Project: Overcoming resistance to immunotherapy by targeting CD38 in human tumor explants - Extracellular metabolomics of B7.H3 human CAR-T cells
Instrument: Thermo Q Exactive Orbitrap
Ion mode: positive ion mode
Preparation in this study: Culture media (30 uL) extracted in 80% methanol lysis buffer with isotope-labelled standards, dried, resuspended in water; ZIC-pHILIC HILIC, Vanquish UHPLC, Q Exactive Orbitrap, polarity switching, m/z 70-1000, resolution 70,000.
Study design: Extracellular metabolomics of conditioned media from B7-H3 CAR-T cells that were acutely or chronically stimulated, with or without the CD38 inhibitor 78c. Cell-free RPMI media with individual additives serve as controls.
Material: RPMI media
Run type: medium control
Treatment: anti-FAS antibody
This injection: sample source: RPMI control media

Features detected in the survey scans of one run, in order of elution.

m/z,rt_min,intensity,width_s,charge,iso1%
145.076,2.32,4.4e5,12,-,-
136.076,2.34,1.1e6,58,-,-
200.201,2.34,5.6e5,172,-,-
146.060,2.36,5.4e5,10,-,-
193.098,2.38,5.6e5,22,-,-
132.102,2.40,2.3e6,49,-,-
217.105,2.40,1.6e6,16,-,-
239.066,2.40,1.5e6,20,1,13
144.048,2.40,1.2e6,11,-,-
88.076,2.40,1.2e6,135,-,-
384.129,2.40,1.1e6,25,-,-
142.061,2.40,7.7e5,12,-,-
208.097,2.40,7.4e5,34,-,-
175.119,2.40,7.3e5,49,-,-
537.153,2.40,7.2e5,48,-,-
213.087,2.40,7.2e5,15,-,-
154.050,2.42,5.1e5,18,-,-
196.097,2.42,4.4e5,22,-,-
275.049,2.44,2.8e5,18,-,-
85.040,2.46,6.2e5,14,-,-
142.050,2.46,5.4e5,12,-,-
160.076,2.48,7.7e5,12,-,-
144.066,2.48,4.3e5,23,-,-
124.043,2.48,3.5e5,13,-,-
168.066,2.50,9.9e5,14,-,-
124.076,2.50,5.9e5,15,-,-
227.176,2.50,5.7e5,19,-,-
149.071,2.50,5.3e5,16,-,-
173.129,2.50,4.4e5,21,-,-
153.036,2.50,3.0e5,11,-,-
222.053,2.52,3.2e6,11,1,8
198.053,2.52,2.9e6,11,1,6
104.107,2.52,1.1e6,102,-,-
86.097,2.52,4.2e5,59,-,-
188.128,2.54,4.5e5,37,-,-
300.108,2.54,3.7e5,18,-,-
220.082,2.54,3.4e5,13,-,-
304.139,2.54,3.2e5,23,-,-
84.064,2.54,3.1e5,90,-,-
138.092,2.56,9.8e5,12,-,-
257.063,2.56,3.8e5,18,-,-
175.087,2.56,2.6e5,25,-,-
138.066,2.58,1.8e6,11,-,-
85.076,2.58,1.3e6,5,-,-
103.087,2.58,6.2e5,7,-,-
243.107,2.58,5.7e5,19,-,-
146.154,2.58,3.1e5,151,-,-
169.076,2.60,4.8e5,15,-,-
157.072,2.60,4.1e5,18,-,-
110.060,2.62,3.9e5,18,-,-
243.088,2.62,3.1e5,20,-,-
271.043,2.63,2.8e5,13,-,-
116.017,2.65,1.2e6,11,-,-
89.060,2.67,1.7e6,14,-,-
133.086,2.67,6.8e5,15,-,-
173.079,2.69,2.2e6,14,1,7
130.086,2.69,1.5e6,16,1,8
260.186,2.69,1.1e6,34,1,15
238.045,2.69,2.7e5,26,-,-
147.056,2.71,6.7e5,13,-,-
182.045,2.71,5.9e5,25,-,-
216.063,2.71,3.1e5,25,-,-
269.139,2.73,5.1e5,43,-,-
245.100,2.73,3.2e5,14,-,-
323.106,2.75,8.4e5,25,1,20
206.139,2.75,5.1e5,15,-,-
198.076,2.75,4.5e5,26,-,-
131.082,2.75,4.5e5,19,-,-
214.071,2.75,3.9e5,16,-,-
258.080,2.75,3.5e5,39,-,-
171.077,2.75,3.0e5,18,-,-
345.088,2.75,2.9e5,23,-,-
211.108,2.77,3.1e6,15,1,10
76.039,2.77,1.3e6,29,-,-
157.170,2.77,7.9e5,50,-,-
206.103,2.77,4.6e5,16,-,-
98.071,2.79,2.6e6,7,-,-
111.092,2.79,6.2e5,7,-,-
181.109,2.81,1.5e6,18,1,9
161.071,2.81,9.1e5,14,-,-
228.087,2.81,5.7e5,27,-,-
210.076,2.81,4.0e5,20,-,-
111.055,2.83,8.8e5,17,-,-
250.092,2.83,3.4e5,15,-,-
85.076,2.85,3.1e6,5,-,-
103.087,2.85,1.4e6,5,-,-
166.098,2.87,3.0e6,20,-,-
120.066,2.89,8.4e5,43,-,-
102.091,2.89,5.1e5,14,-,-
202.180,2.91,3.1e6,19,1,13
187.060,2.91,1.1e6,21,-,-
232.082,2.91,8.2e5,10,-,-
244.082,2.91,4.3e5,24,-,-
212.056,2.91,3.9e5,24,-,-
273.108,2.91,3.5e5,23,-,-
277.064,2.91,3.5e5,34,-,-
157.061,2.91,3.1e5,19,-,-
217.071,2.91,2.8e5,17,-,-
118.065,2.93,1.7e6,23,-,-
279.091,2.93,1.0e6,14,-,-
168.139,2.93,5.8e5,97,-,-
289.118,2.93,4.6e5,20,-,-
252.108,2.93,3.8e5,20,-,-
154.050,2.93,3.1e5,13,-,-
89.071,2.93,3.0e5,16,-,-
146.060,2.95,3.1e6,6,1,8
180.066,2.95,2.6e6,22,1,12
105.034,2.95,1.8e6,21,-,-
103.087,2.97,2.7e6,6,-,-
134.081,2.97,2.1e6,16,-,-
126.103,2.97,9.7e5,7,-,-
237.135,2.97,5.0e5,20,-,-
158.060,2.97,4.3e5,13,-,-
144.928,2.97,2.9e5,54,-,-
87.055,2.97,2.7e5,35,-,-
226.108,2.98,1.3e6,28,1,11
123.049,2.98,1.1e6,12,-,-
123.041,2.98,9.1e5,10,-,-
127.050,2.98,4.0e5,17,-,-
331.140,2.98,2.8e5,20,-,-
123.046,3.00,7.6e5,12,-,-
235.119,3.00,6.2e5,19,-,-
297.154,3.00,5.4e5,14,-,-
224.030,3.00,4.1e5,15,-,-
203.082,3.02,8.1e5,20,-,-
242.223,3.02,7.6e5,56,-,-
80.049,3.02,5.9e5,14,-,-
179.093,3.02,5.2e5,20,-,-
185.071,3.02,2.9e5,17,-,-
78.034,3.02,2.9e5,9,-,-
174.055,3.04,2.7e6,17,1,10
119.061,3.04,2.5e6,12,-,-
164.082,3.04,1.7e6,13,-,-
314.181,3.04,1.1e6,40,-,-
97.076,3.04,8.5e5,13,-,-
101.071,3.04,8.0e5,19,-,-
207.088,3.04,4.1e5,6,-,-
145.097,3.04,4.1e5,8,-,-
167.101,3.04,3.7e5,23,-,-
272.186,3.04,3.6e5,23,-,-
438.206,3.04,3.3e5,25,-,-
211.119,3.04,2.9e5,19,-,-
139.098,3.06,9.5e5,15,-,-
79.042,3.06,7.9e5,12,-,-
138.055,3.06,7.5e5,20,-,-
186.160,3.06,3.9e5,12,-,-
131.163,3.06,3.7e5,94,-,-
201.087,3.06,3.6e5,20,-,-
228.269,3.08,1.4e6,31,-,-
123.093,3.08,1.4e6,14,-,-
256.093,3.08,3.1e5,21,-,-
200.084,3.08,2.6e5,16,-,-
168.090,3.10,6.9e5,13,-,-
179.074,3.10,4.6e5,16,-,-
283.123,3.10,3.9e5,36,-,-
115.050,3.10,3.6e5,13,-,-
447.120,3.10,2.8e5,22,-,-
220.108,3.12,3.1e6,17,-,-
288.108,3.12,7.0e5,16,-,-
282.120,3.12,6.7e5,14,-,-
162.059,3.12,4.4e5,18,-,-
245.100,3.12,3.8e5,15,-,-
162.055,3.12,2.7e5,24,-,-
375.130,3.12,2.6e5,16,-,-
176.118,3.14,1.2e6,18,1,14
167.101,3.14,4.2e5,10,-,-
358.063,3.16,1.2e6,14,1,15
330.166,3.16,1.1e6,23,-,-
264.108,3.16,8.7e5,20,-,-
141.066,3.16,7.2e5,16,-,-
175.098,3.16,7.1e5,5,-,-
229.119,3.16,5.8e5,14,-,-
150.058,3.16,5.5e5,15,-,-
232.119,3.16,5.1e5,7,-,-
178.098,3.16,4.3e5,8,-,-
753.083,3.16,3.0e5,8,-,-
242.103,3.16,3.0e5,20,-,-
247.108,3.18,1.1e6,16,-,-
171.149,3.18,7.9e5,33,-,-
246.097,3.18,6.3e5,23,-,-
377.045,3.18,3.5e5,12,-,-
102.055,3.20,2.8e6,14,-,-
399.027,3.20,1.3e6,16,1,20
234.097,3.20,1.2e6,29,-,-
248.113,3.20,8.1e5,21,-,-
214.091,3.20,6.8e5,33,-,-
355.082,3.20,6.6e5,12,-,-
322.140,3.20,6.3e5,21,-,-
238.108,3.20,4.7e5,20,-,-
296.060,3.20,4.6e5,10,-,-
251.103,3.20,4.0e5,35,-,-
450.170,3.20,3.6e5,30,-,-
206.085,3.20,3.4e5,16,-,-
96.044,3.20,3.3e5,15,-,-
203.139,3.20,3.3e5,23,-,-
415.002,3.20,3.0e5,17,-,-
355.086,3.22,9.9e5,15,-,-
178.071,3.22,9.4e5,30,-,-
528.202,3.22,8.2e5,35,1,31
132.066,3.22,5.5e5,28,-,-
